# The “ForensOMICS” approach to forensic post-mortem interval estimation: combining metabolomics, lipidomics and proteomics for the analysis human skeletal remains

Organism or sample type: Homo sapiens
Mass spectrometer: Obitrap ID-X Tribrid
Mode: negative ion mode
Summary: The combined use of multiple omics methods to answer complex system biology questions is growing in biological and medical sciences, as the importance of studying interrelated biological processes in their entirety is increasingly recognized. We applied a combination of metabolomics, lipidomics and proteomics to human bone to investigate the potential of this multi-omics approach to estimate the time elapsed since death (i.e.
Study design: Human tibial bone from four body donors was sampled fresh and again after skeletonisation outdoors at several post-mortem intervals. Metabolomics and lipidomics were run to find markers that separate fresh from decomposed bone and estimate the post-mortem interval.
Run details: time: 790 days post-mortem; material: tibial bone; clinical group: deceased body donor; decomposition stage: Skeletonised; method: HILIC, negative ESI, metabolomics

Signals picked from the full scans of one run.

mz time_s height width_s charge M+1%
749.578 409 1.7e6 6 1 46
744.560 409 3.7e5 5 1 45
817.566 409 2.6e5 6 1 54
535.471 411 7.2e5 6 1 38
580.492 412 4.0e6 6 1 36
570.463 412 2.1e6 6 - -
597.482 412 1.4e6 6 1 37
694.469 412 9.5e5 6 1 51
572.462 412 6.1e5 6 1 44
648.479 412 2.8e5 5 1 36
619.503 412 1.4e5 5 1 47
593.440 412 2.9e5 5 1 42
699.494 414 1.8e5 14 1 43
639.445 415 2.3e5 6 1 38
1139.226 416 2.0e5 6 1 105
1025.249 416 1.4e6 6 1 101
1017.219 416 4.5e5 5 1 65
1042.238 416 3.8e5 5 1 94
1016.221 416 3.6e5 5 - -
1015.220 416 3.5e5 6 - -
761.578 418 7.8e5 5 1 45
618.471 418 2.6e5 5 1 42
851.562 420 1.7e5 6 1 45
561.486 421 9.6e5 7 1 36
607.492 421 1.6e5 6 1 46
559.344 423 2.3e5 39 - -
556.492 427 2.1e5 5 1 39
606.508 427 1.7e5 7 1 39
546.464 427 1.6e5 5 1 35
596.479 427 1.5e5 6 - -
367.242 428 1.0e6 6 1 22
394.261 428 6.1e5 6 1 20
691.534 428 3.6e5 5 1 48
544.311 428 2.8e5 6 1 34
683.420 428 2.8e5 8 - -
520.908 428 2.1e5 60 1 11
403.287 428 1.6e5 8 1 24
658.397 429 6.4e5 9 - -
416.282 429 3.3e5 5 1 27
641.374 429 3.0e5 10 1 49
616.350 429 2.8e5 17 1 44
569.334 429 2.6e5 8 1 44
455.248 429 2.2e5 5 1 31
806.623 429 2.0e5 6 1 39
421.297 429 1.4e5 6 1 23
648.368 429 1.4e5 44 - -
588.895 429 1.3e5 57 - -
632.498 429 2.9e5 7 1 38
530.368 430 1.7e5 31 - -
491.357 431 6.6e6 57 1 37
659.399 431 3.5e5 9 - -
581.432 431 2.3e5 8 - -
600.518 431 1.7e5 6 1 41
591.461 432 8.8e5 7 1 41
489.393 435 9.0e5 8 1 33
706.489 435 2.5e5 6 1 42
568.492 435 2.7e6 6 1 38
558.463 435 1.4e6 5 1 37
636.479 435 2.0e5 5 1 35
585.482 436 9.1e5 5 1 35
682.469 436 5.6e5 5 1 53
588.474 438 8.8e5 6 1 36
615.492 438 3.5e5 6 1 39
666.490 438 1.4e5 6 1 39
598.503 438 1.4e6 5 1 38
607.455 438 7.6e5 5 1 42
712.480 438 1.9e5 6 1 67
648.482 439 1.6e5 6 1 45
800.586 439 1.6e5 6 1 50
934.643 442 1.3e5 5 1 60
563.429 443 1.9e5 6 1 50
613.517 447 1.3e5 7 1 44
775.594 447 3.0e6 6 1 47
843.580 447 5.3e5 6 1 53
911.568 447 1.9e5 6 1 47
559.344 448 2.5e5 33 - -
688.421 448 2.4e5 11 1 50
481.329 449 3.0e5 30 1 36
519.403 451 6.7e5 5 1 39
473.398 451 4.1e5 5 1 33
509.375 451 4.0e5 5 1 30
830.588 451 1.7e5 5 1 49
483.326 451 1.3e5 32 - -
801.609 454 2.7e5 6 1 50
776.956 455 2.0e5 6 2 79
1099.267 455 1.8e6 5 1 105
1091.237 455 4.9e5 5 1 73
1167.254 455 1.7e5 4 1 92
1089.239 456 3.8e5 5 1 99
1116.257 456 3.3e5 5 1 108
716.521 458 1.6e5 6 1 38
580.492 461 1.5e5 5 1 40
718.482 463 1.5e5 5 1 45
578.552 463 1.5e5 4 - -
586.503 463 1.3e5 4 - -
582.508 464 5.8e7 6 1 40
572.480 464 1.2e7 7 1 37
599.498 464 5.2e6 7 1 39
696.485 464 4.0e6 7 1 53
650.495 464 2.4e6 6 1 40
1109.988 464 1.6e6 6 1 73
1120.017 464 1.0e6 5 1 77
621.518 464 7.3e5 7 1 49
536.502 464 4.2e5 6 1 45
676.515 464 2.6e5 10 1 55
634.471 464 1.9e5 5 - -
694.490 464 1.8e5 7 1 41
748.573 464 1.8e5 6 1 45
626.534 464 1.7e5 6 1 40
712.466 464 1.6e5 6 1 48
732.437 464 1.3e5 16 - -
648.485 464 2.0e5 6 1 32
618.426 464 2.0e5 8 1 46
616.428 464 1.9e5 8 - -
595.485 464 1.8e5 7 1 46
650.865 465 1.3e5 23 - -
777.610 466 3.6e5 6 1 42
731.438 466 2.3e5 18 - -
644.544 466 2.2e5 5 1 42
508.347 469 2.4e5 72 - -
598.495 470 1.0e6 6 - -
625.513 470 4.9e5 5 1 37
608.523 470 2.0e6 6 1 29
722.500 470 3.6e5 5 1 60
967.814 471 1.4e5 4 1 60
563.502 472 6.5e6 5 1 40
609.507 472 1.6e6 5 1 43
537.487 472 5.7e5 5 1 41
699.477 472 3.9e5 6 1 47
1009.861 472 3.5e5 4 1 66
895.775 472 3.5e5 5 1 66
693.460 472 2.9e5 6 1 45
1128.014 472 2.0e5 3 1 81
829.434 472 1.6e5 6 1 46
631.489 472 6.2e5 6 1 46
599.478 472 1.8e5 3 - -
583.491 472 1.5e5 4 1 42
761.447 473 1.8e5 6 1 63
545.455 473 2.6e5 4 1 39
789.610 474 1.4e5 5 1 46
356.279 475 2.2e5 5 1 26
604.456 476 3.5e5 5 1 41
596.523 480 3.4e5 6 1 38
586.495 480 1.6e5 6 1 38
607.455 481 4.1e5 5 - -
609.507 482 4.8e5 6 1 49
597.427 482 1.5e5 5 1 49
584.523 482 3.6e6 5 1 40
574.495 482 1.8e6 5 1 38
601.514 482 8.0e5 5 1 36
652.511 482 2.5e5 5 1 39
623.450 482 1.3e5 5 - -
698.500 483 5.2e5 5 1 52
608.454 484 2.9e5 7 1 33
581.432 484 6.3e5 5 1 40
591.460 484 3.4e5 5 1 44
705.438 484 2.0e5 5 1 57
628.549 485 1.3e5 6 1 43
589.518 487 3.1e5 9 1 41
1173.285 488 1.2e6 6 1 109
1165.256 488 4.5e5 5 1 79
1163.257 488 3.2e5 6 1 115
1190.275 488 2.3e5 5 1 118
586.495 490 1.1e6 5 1 42
596.523 490 1.9e6 5 1 40
613.513 490 5.0e5 5 1 39
710.500 490 2.8e5 5 1 64
664.511 490 1.3e5 5 1 45
574.495 492 1.9e5 5 1 35
584.523 493 3.9e5 5 1 38
559.344 493 2.5e5 36 - -
599.316 494 2.1e5 5 1 50
563.339 494 4.1e5 5 1 48
609.344 494 2.1e5 5 1 52
394.261 495 1.4e5 47 - -
803.625 498 1.4e6 5 1 53
871.612 498 2.9e5 5 1 47
473.398 499 1.9e6 5 1 34
923.643 500 3.3e5 7 1 64
855.656 500 1.9e6 6 1 52
730.437 502 4.1e5 80 1 60
897.627 502 2.2e5 5 1 57
829.641 503 1.2e6 6 1 51
481.329 506 3.5e5 61 - -
641.374 506 2.2e5 82 - -
598.539 506 2.0e5 5 1 43
483.326 509 1.5e5 60 - -
733.552 510 2.1e5 13 1 52
744.584 511 6.1e5 13 - -
674.462 512 2.5e5 5 1 48
724.516 513 8.1e5 6 1 60
649.550 513 1.7e5 6 1 50
800.622 513 1.4e5 5 1 44
610.539 514 8.5e6 5 1 40
600.511 514 3.9e6 6 1 41
627.529 514 1.5e6 6 1 43
678.526 514 4.6e5 6 1 46
858.619 515 2.7e5 5 1 49
672.576 515 1.7e5 5 1 45
743.581 517 1.3e6 12 - -
